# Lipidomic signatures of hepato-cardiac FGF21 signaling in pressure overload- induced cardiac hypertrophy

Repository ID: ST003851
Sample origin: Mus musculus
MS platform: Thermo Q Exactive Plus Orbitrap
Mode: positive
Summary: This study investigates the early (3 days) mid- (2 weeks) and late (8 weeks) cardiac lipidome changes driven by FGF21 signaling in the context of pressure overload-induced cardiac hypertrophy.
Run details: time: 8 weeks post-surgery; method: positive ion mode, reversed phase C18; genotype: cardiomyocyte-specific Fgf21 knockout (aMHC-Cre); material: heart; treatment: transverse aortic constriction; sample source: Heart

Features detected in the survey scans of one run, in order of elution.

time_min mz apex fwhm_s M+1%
8.89 627.536 6.0e6 11 40
8.89 790.537 1.4e6 23 -
8.89 764.561 1.3e6 9 -
8.95 718.576 7.3e6 13 40
8.99 794.571 3.3e7 11 51
9.02 748.587 4.7e6 17 46
9.02 806.571 4.2e6 17 48
9.02 235.192 2.6e6 52 -
9.08 634.542 2.7e6 9 -
9.14 820.623 4.1e6 19 51
9.21 862.633 3.9e6 15 55
9.24 744.591 1.6e7 13 47
9.24 859.655 3.3e6 11 54
9.27 744.556 9.3e7 11 44
9.27 836.618 4.3e7 13 51
9.27 774.603 1.3e7 19 46
9.27 184.074 3.9e6 15 -
9.27 603.536 1.7e6 11 -
9.30 771.640 6.4e6 13 45
9.33 776.560 3.2e8 11 51
9.33 812.618 4.3e7 11 48
9.33 752.561 6.1e6 11 47
9.33 891.660 4.5e6 13 52
9.33 794.607 3.9e6 15 56
9.33 294.316 2.1e6 11 -
9.33 635.541 2.0e6 11 39
9.33 392.293 1.6e6 9 -
9.33 385.274 1.4e6 9 -
9.37 720.592 8.6e6 17 49
9.37 252.218 4.2e6 493 -
9.40 782.570 1.6e6 11 -
9.43 802.576 8.2e6 13 50
9.43 534.525 3.4e6 9 32
9.43 552.536 2.5e6 9 -
9.43 798.542 1.5e6 23 49
9.46 806.571 1.9e7 9 46
9.46 235.192 2.7e6 21 -
9.55 824.618 8.0e6 17 52
9.55 746.607 6.0e6 23 45
9.65 792.555 3.0e6 7 -
9.65 658.542 1.4e6 9 -
9.77 778.576 4.8e6 11 43
9.90 794.571 2.2e7 13 50
9.96 770.571 7.1e6 11 44
9.96 702.545 6.4e6 13 37
9.96 235.192 2.5e6 36 -
9.99 800.618 5.1e6 19 46
10.09 752.560 3.9e7 11 46
10.09 774.542 1.9e6 11 38
10.09 867.660 1.9e6 11 54
10.12 838.633 8.4e6 15 53
10.18 862.633 6.6e6 15 53
10.18 782.570 3.5e6 13 48
10.18 264.218 2.4e6 143 -
10.21 759.639 6.5e7 15 45
10.21 778.576 1.7e7 13 51
10.24 785.654 1.9e6 15 57
10.27 781.620 1.7e6 17 47
10.30 235.192 2.6e6 13 -
10.30 772.623 1.3e6 22 58
10.43 762.602 3.4e7 17 43
10.59 728.560 1.4e7 13 45
10.62 811.670 2.0e7 13 54
10.62 235.192 2.6e6 28 -
10.62 754.576 1.4e6 15 52
10.65 184.074 5.5e6 17 -
10.68 788.617 1.9e8 19 48
10.68 785.655 2.1e7 13 52
10.68 810.600 3.1e6 28 44
10.71 790.576 1.8e6 13 51
10.81 796.586 4.5e6 13 49
10.87 820.587 3.1e6 11 57
10.96 838.634 1.5e6 19 59
10.99 235.192 2.7e6 8 -
11.09 720.555 1.8e6 15 49
11.15 814.634 9.5e6 19 48
11.21 778.576 1.2e6 19 52
11.24 235.192 2.7e6 19 -
11.34 636.557 1.3e6 9 -
11.43 746.571 9.3e6 15 42
11.59 235.192 2.4e6 7 -
11.71 799.670 1.8e6 17 49
11.71 177.124 1.6e6 188 -
11.77 773.655 1.1e7 17 48
11.77 264.218 2.0e6 11 -
11.80 235.192 2.3e6 11 -
11.87 772.587 1.3e6 15 45
11.96 235.192 2.8e6 17 -
12.02 186.124 1.8e6 140 -
12.21 264.218 2.4e6 48 -
12.24 830.607 2.6e6 13 53
12.24 235.192 2.5e6 9 -
12.27 780.592 2.2e6 15 40
12.30 804.592 2.2e7 15 50
12.30 802.634 1.6e6 32 57
12.30 826.574 1.3e6 15 58
12.33 799.670 5.3e6 19 51
12.39 235.192 2.6e6 13 -
12.61 235.192 2.6e6 9 -
13.05 730.576 1.8e6 9 -
13.11 780.592 9.9e6 7 49
13.11 835.667 1.6e6 6 -
13.14 813.685 1.4e8 7 51
13.14 806.607 2.2e6 9 -
13.17 787.670 1.8e8 7 49
13.17 184.074 9.7e6 9 -
13.17 264.218 2.4e6 35 -
13.20 368.425 5.4e6 35 26
13.20 701.620 2.2e6 19 47
13.20 681.651 2.0e6 17 44
13.20 809.652 1.9e6 8 -
13.20 816.720 1.7e6 17 58
13.23 790.634 5.1e6 8 48
13.23 800.725 1.4e6 37 53
13.26 816.649 9.7e6 9 50
13.44 789.687 3.2e6 6 -
13.44 698.256 2.0e6 9 52
13.44 174.149 1.6e6 592 -
13.44 842.665 1.2e6 15 -
13.47 235.192 3.3e6 52 -
13.51 184.074 2.9e6 9 -
13.54 801.686 7.0e7 7 51
13.54 823.668 2.0e6 7 -
13.78 162.112 1.2e6 43 -
13.81 815.701 5.7e7 9 52
13.81 184.074 2.4e6 6 -
13.81 837.684 2.0e6 7 -
13.84 778.555 3.4e6 55 57
13.96 772.275 4.1e6 7 57
14.02 235.192 3.7e6 31 -
14.02 264.218 2.9e6 40 -
14.11 829.717 2.0e6 9 -
14.20 264.218 3.1e6 14 -
14.23 221.176 2.9e6 356 -
14.32 847.295 3.4e6 7 -
14.38 162.112 1.3e6 27 -
14.44 177.124 2.6e6 180 -
14.59 812.656 3.0e8 5 57
14.59 795.630 3.0e8 5 -
14.59 854.703 1.1e8 5 -
14.59 235.192 5.4e6 30 15
14.59 264.218 3.7e6 23 -
14.59 229.174 2.6e6 224 -
14.71 647.505 5.5e6 9 48
14.86 599.505 3.4e7 7 42
14.86 264.218 3.1e6 14 -
14.89 235.192 4.2e6 23 -
15.04 918.756 2.6e6 11 -
15.04 162.113 1.4e6 54 -
15.07 601.521 3.5e6 7 -
15.13 894.756 7.3e6 6 -
15.28 946.784 5.6e6 13 -
15.28 177.124 2.3e6 36 -
15.37 264.218 3.9e6 29 -
15.40 896.772 6.2e7 7 -
15.40 870.756 9.9e6 7 -
15.40 222.168 1.2e6 22 -
15.43 920.772 2.3e7 7 66
15.43 946.788 1.5e7 7 70
15.43 962.819 6.6e6 9 70
15.43 1018.846 6.5e6 9 77
15.43 1044.862 4.9e6 9 -
15.43 988.835 4.4e6 9 -
15.43 528.412 2.3e6 358 35
15.55 922.788 1.3e7 7 61
15.55 948.800 6.0e6 13 65
15.55 964.835 4.4e6 16 -
15.55 1020.861 4.3e6 16 62
15.55 1046.874 2.0e6 9 -
15.55 990.851 2.0e6 18 -
15.55 162.113 1.3e6 16 -
15.64 872.772 7.3e7 5 -
15.64 186.124 4.0e6 70 -
15.64 236.187 1.4e6 134 -
15.64 202.119 1.2e6 155 -
15.64 186.128 1.2e6 321 -
15.67 898.787 1.1e8 5 63
15.67 204.158 1.3e7 359 -
15.67 235.192 5.4e6 45 -
15.67 221.176 4.5e6 125 -
15.67 264.218 4.0e6 53 -
15.67 205.153 1.4e6 392 -
15.67 261.124 1.3e6 290 -
15.67 238.203 1.2e6 311 -
15.70 922.788 1.1e7 5 -
15.70 896.772 5.4e6 14 -
15.70 948.803 3.6e6 7 -
15.70 1022.875 2.0e6 16 -
15.70 162.112 1.2e6 27 -
15.79 950.816 1.6e6 11 -
15.82 924.801 4.0e6 27 63
15.82 966.850 1.6e6 11 -
15.85 177.124 2.4e6 32 -
15.90 200.140 2.3e6 71 -
15.93 900.803 4.6e7 5 62
15.93 926.818 5.8e6 11 -
15.93 235.192 5.1e6 45 16
15.93 616.464 3.3e6 320 -
15.93 660.490 3.2e6 316 -
15.93 704.517 3.1e6 358 -
